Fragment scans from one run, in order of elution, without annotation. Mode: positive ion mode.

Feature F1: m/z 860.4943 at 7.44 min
# mass/charge  Rel. Int.
184.073  100
185.086  14
700.442  13
858.514  12
519.292  11
537.392  10
229.135  10
145.106  10
313.271  9
262.144  9
299.017  9
199.112  9
86.097  9
613.412  9
107.052  8
349.244  8
551.387  8
613.304  8
283.013  8
767.279  8
860.506  8
203.072  8
504.307  8
642.364  8
657.390  8
349.277  8
463.249  8
151.040  8
254.188  8
248.064  7
635.371  7
658.394  7
743.373  7
454.346  7
465.240  7
267.107  7

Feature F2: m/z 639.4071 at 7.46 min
# mass/charge  Rel. Int.
639.408  100
184.073  80
185.079  32
365.231  16
585.304  14
191.030  14
269.188  14
313.268  14
353.319  14
637.417  13
281.109  13
157.082  12
636.397  12
293.209  12
417.848  12
611.975  12
167.921  12
382.245  12
320.235  12
302.153  11
360.232  11
124.999  11
160.171  11
348.245  11
408.221  11
419.275  11
337.271  11
365.138  11
506.363  11
459.312  10
546.371  10
153.091  10
210.189  10
460.309  10
595.306  10
301.262  10

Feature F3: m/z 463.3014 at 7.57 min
# mass/charge  Rel. Int.
463.303  100
129.045  12
127.019  10
147.127  10
156.085  10
184.078  10
215.053  10
461.317  10
403.176  10
359.421  9
373.155  9
127.039  9
365.260  9
338.155  9
110.068  9
227.057  9
293.216  9
420.257  9
433.192  9
209.130  8
340.330  8
155.068  8
290.136  7
406.215  7
139.069  7
201.096  7
243.136  7
209.067  7
170.092  7
202.984  7
218.192  7
262.179  7
279.090  7
281.170  7
361.202  7
405.222  7

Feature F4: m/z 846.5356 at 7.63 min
# mass/charge  Rel. Int.
184.074  100
844.552  16
313.276  13
537.390  12
843.507  11
475.371  11
687.497  10
81.069  10
185.075  10
339.286  10
111.911  9
188.096  9
465.367  9
685.456  8
846.547  8
286.155  8
497.076  8
534.275  8
449.368  8
407.278  8
830.536  8
268.076  8
826.517  8
205.111  8
371.126  8
744.485  8
173.094  8
321.179  8
243.176  7
465.239  7
478.993  7
186.087  7
149.903  7
471.060  7
421.293  7
763.386  7

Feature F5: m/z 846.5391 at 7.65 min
# mass/charge  Rel. Int.
184.073  100
846.550  19
185.077  17
341.321  11
844.565  10
186.081  9
844.531  9
205.132  9
135.080  8
219.112  8
496.339  8
662.615  8
219.212  7
83.050  7
155.006  7
237.135  7
529.364  7
537.422  7
187.083  7
214.963  7
372.191  7
660.656  7
843.414  7
826.464  7
280.197  6
387.228  6
443.324  6
563.396  6
717.484  6
282.017  6
347.237  6
542.220  6
828.523  6
125.004  6
243.151  6
475.340  6

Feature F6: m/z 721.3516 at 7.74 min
# mass/charge  Rel. Int.
184.072  100
283.019  82
461.325  59
721.349  50
439.343  33
399.248  24
462.330  21
284.027  21
479.261  20
441.342  20
283.059  18
432.186  18
355.200  18
479.331  17
265.009  16
185.079  16
225.016  16
447.275  16
379.210  15
609.395  15
399.190  15
299.171  14
423.249  14
375.257  14
385.176  13
372.172  13
534.839  13
655.667  13
348.222  13
168.178  13
317.250  12
456.088  12
536.375  12
582.345  12
600.161  12
259.091  12

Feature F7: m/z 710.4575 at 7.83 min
# mass/charge  Rel. Int.
184.074  100
708.498  11
185.078  11
376.247  11
707.494  11
548.347  8
526.364  8
395.240  7
189.111  7
225.108  7
271.734  7
124.999  7
337.107  7
254.083  6
341.276  6
356.037  6
449.085  6
672.418  6
109.104  6
451.342  6
195.095  6
292.198  6
463.175  6
333.176  6
366.297  6
242.284  6
356.279  6
443.278  6
229.071  6
348.215  6
489.345  6
532.227  6
650.370  6
235.140  6
266.098  6
438.323  6

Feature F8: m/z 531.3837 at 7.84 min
# mass/charge  Rel. Int.
531.386  100
143.017  18
395.157  14
329.208  13
174.141  13
487.197  10
242.281  10
519.454  10
355.104  10
313.220  10
136.055  9
144.021  9
275.159  9
376.240  9
208.128  9
186.084  9
135.099  9
270.134  9
441.401  9
529.812  9
115.023  8
179.108  8
197.083  8
448.365  8
123.115  8
126.135  8
177.113  8
365.207  8
475.145  8
299.147  8
244.119  7
474.276  7
89.002  7
234.138  7
258.152  7
265.181  7

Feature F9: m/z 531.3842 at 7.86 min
# mass/charge  Rel. Int.
531.383  100
143.015  26
365.194  12
133.107  9
179.102  8
203.043  8
89.006  8
115.021  8
138.067  8
260.158  8
186.102  7
205.124  7
161.078  7
177.092  7
319.221  7
363.233  7
473.235  7
153.089  6
354.227  6
442.081  6
279.143  6
521.326  6
238.161  6
336.209  6
483.365  6
200.139  6
391.144  6
260.132  5
321.231  5
336.829  5
518.801  5
165.099  5
342.294  5
367.184  5
138.051  5
215.131  5

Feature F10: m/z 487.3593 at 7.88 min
# mass/charge  Rel. Int.
487.360  100
427.212  10
175.071  9
413.034  9
154.074  9
189.092  8
287.956  8
365.209  8
221.074  8
236.297  8
305.312  7
325.216  7
380.210  7
417.205  7
383.169  7
372.160  7
419.181  7
147.081  6
237.144  6
171.065  6
221.165  6
293.259  6
312.179  6
325.402  6
323.262  6
340.179  6
405.217  6
448.284  6
164.928  5
299.092  5
396.296  5
193.084  5
237.098  5
441.338  5
235.048  5
249.060  5

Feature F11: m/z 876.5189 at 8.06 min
# mass/charge  Rel. Int.
184.073  100
876.522  25
363.291  14
854.536  11
873.550  11
104.108  7
874.540  7
478.332  7
313.265  7
872.554  6
687.612  6
224.106  6
402.281  6
856.553  6
361.296  6
471.245  6
537.387  6
377.261  5
165.822  5
556.414  5
674.418  5
539.389  5
810.560  5
391.325  5
506.174  5
367.210  5
135.080  5
142.956  5
379.086  5
547.331  5
338.136  5
437.321  5
565.203  5
722.490  5
732.445  5
400.254  5

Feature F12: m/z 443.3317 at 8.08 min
# mass/charge  Rel. Int.
443.334  100
184.070  25
85.032  11
255.141  10
226.141  9
155.992  9
185.054  9
417.818  8
296.159  8
116.950  8
180.138  8
349.275  8
265.154  7
236.929  7
424.328  7
167.033  7
90.976  7
187.150  7
240.088  7
242.178  7
162.124  7
137.137  6
169.042  6
338.274  6
341.154  6
109.100  6
208.137  6
227.143  6
231.027  6
273.094  6
360.932  6
190.126  6
334.123  6
441.303  6
125.001  6
213.071  6

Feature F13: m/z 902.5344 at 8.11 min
# mass/charge  Rel. Int.
184.072  100
900.586  13
645.463  11
81.072  11
377.268  10
547.216  10
381.715  9
537.389  9
732.421  9
784.459  9
222.117  9
185.111  8
342.305  8
185.130  8
898.590  8
133.098  8
341.302  8
451.189  8
616.299  8
462.267  8
561.372  8
785.464  8
506.371  8
841.475  8
475.348  7
185.070  7
695.404  7
822.478  7
839.981  7
347.155  7
222.088  7
283.142  7
900.541  7
419.299  7
553.151  7
571.392  7

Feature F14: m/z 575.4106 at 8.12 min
# mass/charge  Rel. Int.
575.410  100
95.046  16
203.074  15
322.245  14
360.212  13
291.233  13
459.320  12
123.119  12
404.202  12
242.166  12
184.069  11
516.316  11
520.337  11
101.023  11
175.071  11
190.000  11
506.353  11
312.685  11
335.269  11
544.193  11
233.081  10
273.111  10
290.136  10
379.153  10
464.217  10
378.264  10
405.225  10
461.854  10
115.087  9
377.249  9
380.966  9
242.280  9
573.337  9
90.065  9
422.203  9
515.316  9

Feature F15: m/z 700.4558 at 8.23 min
# mass/charge  Rel. Int.
184.074  100
700.464  15
517.416  12
379.099  11
125.001  11
235.143  11
313.255  11
465.274  11
315.190  10
559.411  10
185.081  10
177.097  10
207.206  10
221.156  10
309.131  9
457.292  9
371.099  9
282.842  9
405.146  9
335.160  9
356.060  9
392.294  9
608.964  9
301.059  8
603.414  8
637.387  8
347.246  8
177.124  8
291.129  8
377.217  8
378.341  8
135.082  8
321.235  8
348.256  8
384.798  8
247.060  8

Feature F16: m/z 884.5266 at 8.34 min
# mass/charge  Rel. Int.
184.073  100
537.394  19
93.074  18
880.565  16
174.113  13
264.854  13
744.435  12
104.109  11
353.181  11
477.318  11
236.132  10
271.137  10
297.088  10
539.390  10
543.336  10
827.178  10
881.524  10
688.456  10
710.441  10
491.392  10
391.200  9
341.304  9
406.239  9
557.340  9
571.345  9
828.525  9
185.077  9
375.150  9
848.472  9
869.469  9
371.179  9
515.827  9
611.257  9
672.419  9
801.189  9
864.745  9

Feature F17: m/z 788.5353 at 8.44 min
# mass/charge  Rel. Int.
184.073  100
537.394  19
373.213  18
629.455  18
185.074  13
96.931  11
627.523  10
788.536  10
314.280  9
133.000  9
398.246  9
317.282  9
539.418  9
488.892  9
786.460  9
647.569  9
317.126  8
413.709  8
631.593  8
95.087  8
743.448  8
155.011  8
341.291  8
488.308  8
645.421  7
480.742  7
587.470  7
125.024  7
293.147  7
381.180  7
576.379  7
772.511  7
407.235  7
229.228  7
271.111  7
351.222  7

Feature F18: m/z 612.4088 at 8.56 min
# mass/charge  Rel. Int.
612.405  100
333.241  28
117.093  23
609.344  19
305.246  18
610.356  16
233.176  16
609.480  15
121.103  13
135.094  13
236.172  12
313.204  12
506.328  11
134.109  11
473.315  11
161.099  11
207.143  11
491.296  11
161.129  11
235.168  11
317.261  11
117.058  10
219.121  10
230.053  10
273.181  10
361.278  10
475.172  10
329.201  10
175.135  10
304.272  10
335.150  10
435.379  10
610.315  10
100.080  10
153.094  10
157.102  10

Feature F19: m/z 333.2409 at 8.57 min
# mass/charge  Rel. Int.
224.129  100
150.089  12
164.115  12
195.090  12
209.104  12
235.086  12
169.111  11
110.101  11
116.051  11
149.062  10
237.016  10
133.085  10
331.177  10
286.155  10
307.219  10
201.091  10
152.107  10
91.052  10
137.095  9
296.143  9
109.100  9
247.216  9
195.112  8
117.071  8
132.062  8
226.776  8
194.078  7
171.063  7
224.164  7
107.087  7
172.955  7
101.950  6
224.084  6
306.206  6
111.953  4
250.128  4

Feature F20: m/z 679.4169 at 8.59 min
# mass/charge  Rel. Int.
679.417  100
184.073  15
324.182  8
323.189  5
537.396  5
321.238  5
267.123  5
281.142  3
598.395  3
181.050  3
98.989  3
449.354  3
319.218  3
193.093  3
101.073  3
349.212  3
592.597  3
612.421  3
186.094  3
367.130  3
609.287  3
219.183  3
325.235  3
374.203  3
486.266  2
490.258  2
482.313  2
165.089  2
403.135  2
349.377  2
481.705  2
421.214  2
166.097  2
167.046  2
268.123  2
366.221  2

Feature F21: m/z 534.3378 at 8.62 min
# mass/charge  Rel. Int.
534.337  100
422.214  21
143.016  9
423.214  8
366.150  8
478.270  7
335.215  7
421.205  6
91.010  5
356.190  5
153.135  5
189.089  5
470.234  5
247.237  4
503.221  4
115.018  4
241.136  4
249.110  4
334.181  4
345.792  4
501.288  4
323.708  4
91.054  4
396.354  4
89.005  4
356.741  4
480.300  4
483.923  4
259.170  4
135.022  4
202.196  4
360.177  4
189.866  4
291.189  4
267.135  3
282.279  3

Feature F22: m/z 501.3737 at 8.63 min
# mass/charge  Rel. Int.
501.375  100
223.059  22
151.074  17
77.037  15
221.039  14
293.964  14
241.068  14
199.090  13
303.231  13
168.095  13
195.063  13
457.263  13
151.044  12
231.175  12
138.058  12
499.318  12
446.946  11
343.191  11
353.157  11
356.227  11
189.089  10
168.072  10
201.129  10
166.999  10
215.090  10
305.103  9
484.754  9
129.072  9
140.067  9
161.095  9
346.243  9
437.229  9
148.047  9
165.083  9
197.087  9
167.063  9

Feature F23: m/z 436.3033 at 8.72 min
# mass/charge  Rel. Int.
436.307  100
324.178  38
325.023  16
125.001  15
167.066  15
421.361  14
434.346  14
148.001  13
381.312  13
124.085  13
239.055  13
281.152  13
349.158  12
151.076  12
163.959  12
109.063  11
148.895  11
283.266  11
227.102  10
376.313  10
184.071  10
327.051  10
400.072  10
248.988  10
251.106  9
104.105  9
369.309  9
434.309  9
432.430  9
259.168  9
296.184  9
181.106  8
277.180  8
355.182  8
252.153  7
191.070  7

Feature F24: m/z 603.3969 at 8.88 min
# mass/charge  Rel. Int.
603.397  100
543.372  34
361.208  30
409.264  29
223.140  25
239.088  22
325.216  22
279.209  19
544.379  16
333.143  16
191.081  13
388.205  13
160.080  13
234.104  13
124.092  12
300.796  11
467.183  11
227.125  11
231.067  11
254.146  11
133.089  11
225.215  11
491.272  11
389.200  10
387.268  10
487.319  10
237.144  10
343.147  10
459.324  10
89.058  10
193.090  10
198.869  10
306.219  10
361.277  10
381.295  10
251.135  10

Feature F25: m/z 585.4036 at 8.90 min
# mass/charge  Rel. Int.
421.257  100
280.153  61
234.146  40
313.273  32
583.368  28
216.142  27
468.305  25
416.207  24
441.319  23
470.308  23
529.356  22
203.097  22
262.146  21
232.135  20
336.217  19
355.230  19
354.229  17
252.172  16
269.154  16
365.269  16
188.122  15
246.138  15
329.185  15
150.124  15
278.137  15
386.234  15
87.045  15
155.109  15
352.210  15
340.234  14
453.188  14
235.216  14
288.155  14
523.361  14
99.078  14
283.264  14

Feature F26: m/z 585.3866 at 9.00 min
# mass/charge  Rel. Int.
421.255  100
585.387  35
293.171  35
528.323  33
335.197  25
232.136  23
317.185  23
262.142  20
281.130  19
473.255  17
416.203  17
290.180  16
234.120  16
227.105  15
422.253  14
173.078  14
225.165  14
305.211  14
331.140  14
125.021  14
283.270  14
137.097  13
283.130  13
583.300  13
324.159  13
271.178  13
237.106  13
296.156  13
331.172  13
333.285  13
216.168  12
361.235  12
219.003  12
203.125  12
207.137  12
229.149  12

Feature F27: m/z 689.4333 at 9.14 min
# mass/charge  Rel. Int.
689.431  100
184.073  51
629.414  50
282.144  24
521.326  21
583.315  19
628.425  18
607.432  18
190.116  18
206.120  18
316.157  17
447.381  17
549.339  17
221.144  17
225.108  17
298.045  16
547.426  16
686.456  16
233.175  15
356.281  15
50.035  15
173.102  15
322.830  15
337.158  15
630.409  15
306.187  15
538.408  15
273.148  14
345.827  14
348.152  14
486.263  14
571.341  14
255.139  14
272.170  14
249.164  14
405.258  14

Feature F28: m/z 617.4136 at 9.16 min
# mass/charge  Rel. Int.
617.411  100
417.273  40
505.291  30
557.390  30
446.245  25
359.171  22
506.276  18
294.139  16
558.388  16
554.409  15
339.223  15
208.203  14
278.135  14
348.175  14
423.294  14
111.059  14
263.123  13
291.187  13
267.120  13
311.137  13
358.243  13
460.344  13
321.239  13
88.050  13
587.461  13
600.444  12
183.011  12
297.194  12
316.133  12
394.273  12
536.417  12
265.197  12
281.090  12
305.181  12
438.187  12
463.060  12

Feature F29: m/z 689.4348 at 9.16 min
# mass/charge  Rel. Int.
689.435  100
184.074  36
629.408  21
607.435  19
630.415  15
441.447  14
117.089  13
548.420  13
225.084  12
95.083  12
339.291  12
379.262  12
246.217  12
277.151  12
375.146  11
380.230  11
208.102  11
320.004  11
374.434  11
378.179  11
140.067  11
244.147  11
375.285  11
461.325  11
686.491  11
177.103  11
179.103  11
393.330  11
433.268  11
491.533  11
250.150  11
464.280  11
510.330  11
123.117  10
603.468  10
335.262  10

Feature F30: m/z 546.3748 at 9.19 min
# mass/charge  Rel. Int.
546.374  100
544.356  52
276.157  28
322.164  28
434.253  26
322.130  22
213.115  21
432.230  21
125.060  19
544.307  18
101.025  16
437.209  15
320.107  14
427.800  14
171.114  14
177.176  14
503.396  14
517.367  14
245.945  13
319.233  13
435.253  13
164.079  13
263.174  12
435.320  12
378.223  12
262.153  12
301.165  12
127.925  12
161.174  12
216.142  12
248.129  12
333.237  12
109.100  11
189.122  11
245.113  11
399.297  11

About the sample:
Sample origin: Mus musculus
MS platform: maXis
Preparation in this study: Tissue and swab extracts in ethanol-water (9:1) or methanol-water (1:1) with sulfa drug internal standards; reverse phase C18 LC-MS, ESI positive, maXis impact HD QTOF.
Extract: ethanol-water (9:1)
Health: healthy
Sex: female
Genotype: specific pathogen free
Method: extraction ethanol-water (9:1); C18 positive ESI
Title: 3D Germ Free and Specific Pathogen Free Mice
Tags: mouse
Accession: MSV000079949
